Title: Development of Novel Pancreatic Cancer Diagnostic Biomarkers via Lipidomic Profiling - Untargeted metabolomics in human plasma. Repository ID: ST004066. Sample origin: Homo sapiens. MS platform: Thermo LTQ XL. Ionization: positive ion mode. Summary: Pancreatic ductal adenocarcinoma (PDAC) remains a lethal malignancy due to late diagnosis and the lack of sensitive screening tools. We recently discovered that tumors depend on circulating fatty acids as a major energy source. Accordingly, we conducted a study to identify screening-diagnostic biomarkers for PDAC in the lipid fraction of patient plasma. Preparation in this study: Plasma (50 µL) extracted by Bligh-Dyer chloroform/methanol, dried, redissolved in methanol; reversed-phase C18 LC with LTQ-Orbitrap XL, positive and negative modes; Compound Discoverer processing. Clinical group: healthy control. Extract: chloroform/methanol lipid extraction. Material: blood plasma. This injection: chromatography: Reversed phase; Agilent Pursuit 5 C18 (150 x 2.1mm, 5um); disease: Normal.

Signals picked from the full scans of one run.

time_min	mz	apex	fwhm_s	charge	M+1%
1.49	229.140	5.2e6	5	-	-
1.49	163.132	4.3e6	5	-	-
1.49	185.114	2.3e6	4	-	-
1.52	359.202	2.4e6	4	-	-
1.52	391.228	2.3e6	3	-	-
1.60	135.101	9.6e5	3	-	-
1.63	405.244	9.8e5	2	-	-
1.66	104.114	1.8e6	111	-	-
1.71	376.258	4.2e7	12	1	22
1.71	393.284	1.9e7	18	-	-
1.71	398.239	1.1e7	29	1	20
1.71	79.075	5.8e6	132	-	-
1.72	121.122	5.6e7	40	1	7
1.72	61.064	1.5e7	146	-	-
1.76	394.287	3.9e6	17	-	-
1.89	217.142	7.5e5	3	-	-
1.95	286.143	2.0e6	8	-	-
1.96	103.111	2.6e7	155	-	-
1.96	205.074	2.0e6	76	-	-
1.96	145.016	1.5e6	77	-	-
1.96	83.046	9.1e5	47	-	-
2.01	121.122	4.9e7	2	-	-
2.03	189.096	7.7e5	16	-	-
2.09	121.122	5.1e7	5	-	-
2.09	316.247	6.7e5	3	-	-
2.10	62.068	6.3e5	6	-	-
2.16	121.122	5.1e7	6	-	-
2.23	135.101	1.2e6	64	-	-
2.24	260.236	4.5e6	7	1	18
2.43	199.168	1.2e6	44	-	-
2.48	121.122	4.9e7	15	-	-
2.54	245.174	8.4e5	3	-	-
2.65	274.273	9.1e5	5	-	-
2.66	302.143	1.1e6	35	-	-
2.74	121.122	4.6e7	7	-	-
2.81	288.288	2.8e6	8	-	-
2.83	121.122	4.6e7	71	-	-
2.86	313.142	1.1e6	3	-	-
2.88	259.189	2.7e7	7	1	16
2.88	281.171	1.0e7	7	1	14
2.88	185.116	2.5e6	6	-	-
2.88	276.216	2.3e6	6	-	-
2.93	260.236	4.9e6	5	-	-
2.93	149.023	2.7e6	21	-	-
2.94	279.158	2.3e7	45	1	17
2.94	301.140	1.1e7	21	1	16
2.94	205.085	5.6e6	23	-	-
3.00	205.074	1.1e6	3	-	-
3.05	415.292	1.5e6	4	-	-
3.06	393.310	2.6e7	6	1	24
3.08	288.288	1.9e6	8	-	-
3.13	290.283	4.4e6	8	-	-
3.27	199.169	7.9e7	5	1	13
3.27	287.221	5.5e7	5	1	18
3.27	309.202	2.8e7	7	1	16
3.27	304.247	2.5e7	6	1	17
3.27	111.116	1.8e7	6	-	-
3.37	281.171	1.2e6	22	-	-
3.42	149.023	1.8e6	27	-	-
3.48	135.101	7.4e5	14	-	-
3.50	104.114	1.3e6	48	-	-
3.60	494.322	2.2e6	5	-	-
3.72	316.320	1.3e6	9	-	-
3.72	568.338	1.0e6	3	-	-
3.74	544.338	2.5e6	5	1	28
3.78	520.338	1.1e7	6	1	26
3.80	542.319	8.8e5	3	-	-
3.81	303.231	9.0e5	2	-	-
3.86	214.252	1.4e6	8	-	-
3.86	288.268	1.6e6	5	-	-
3.96	518.319	1.3e6	11	-	-
3.97	497.341	6.7e6	6	-	-
3.99	496.337	2.5e7	7	-	-
4.00	498.343	9.2e5	5	-	-
4.04	230.247	6.0e6	14	1	14
4.07	522.353	9.6e6	5	1	27
4.08	544.335	8.5e5	3	-	-
4.12	318.314	1.4e6	9	-	-
4.13	316.320	1.5e6	6	-	-
4.16	480.343	1.8e6	4	-	-
4.16	326.312	9.7e5	7	-	-
4.18	256.262	4.4e6	4	-	-
4.20	325.309	4.4e6	14	-	-
4.20	365.301	1.3e6	13	-	-
4.21	279.158	8.4e6	24	1	17
4.21	343.319	2.6e6	13	-	-
4.21	205.085	1.8e6	24	-	-
4.22	510.353	1.2e6	2	-	-
4.25	482.358	1.6e6	4	-	-
4.26	282.278	3.1e6	4	-	-
4.26	104.114	7.4e5	4	-	-
4.29	228.231	5.4e6	4	-	-
4.29	270.278	1.3e6	3	-	-
4.30	524.369	2.1e6	4	-	-
4.32	341.267	2.1e6	4	-	-
4.32	363.249	1.3e6	3	-	-
4.33	281.171	6.2e5	3	-	-
4.37	283.273	2.6e6	4	-	-
4.37	284.293	7.4e5	2	-	-
4.39	546.351	3.2e6	4	1	26
